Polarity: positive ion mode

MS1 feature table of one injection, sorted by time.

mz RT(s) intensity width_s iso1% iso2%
662.657 944 4.0e1 13 - -
593.584 944 3.0e1 12 - -
224.993 944 1.4e1 4 - -
740.719 944 6.5e0 4 - -
574.540 944 3.5e1 13 - -
600.546 944 2.6e1 4 - -
241.891 944 2.6e1 11 - -
542.569 944 2.2e1 10 - -
494.474 944 2.1e1 3 - -
492.463 944 1.5e1 7 - -
286.920 944 1.4e1 5 - -
101.511 945 2.0e1 6 - -
649.649 945 2.2e1 4 - -
645.615 945 1.9e1 4 - -
215.123 945 1.0e1 6 - -
481.459 945 9.1e0 4 - -
522.497 946 4.3e1 3 - -
145.959 946 3.4e1 15 - -
498.511 946 2.7e1 6 - -
532.472 946 2.6e1 4 - -
658.627 946 2.5e1 6 - -
509.487 946 1.6e1 9 - -
612.554 946 1.5e1 3 - -
543.555 946 9.1e0 5 - -
842.511 946 6.1e0 3 - -
140.994 946 4.3e1 5 - -
630.603 946 3.7e1 16 - -
534.516 946 3.6e1 4 - -
508.481 946 2.9e1 7 - -
623.638 946 2.2e1 9 - -
642.595 946 2.0e1 5 - -
841.518 946 1.8e1 5 - -
170.107 946 8.6e0 5 - -
540.550 947 4.7e1 3 - -
186.988 947 3.9e1 8 - -
605.589 947 2.8e1 6 - -
672.650 947 2.5e1 4 - -
686.661 947 2.2e1 8 - -
530.472 947 8.1e0 6 - -
102.078 947 7.1e0 4 - -
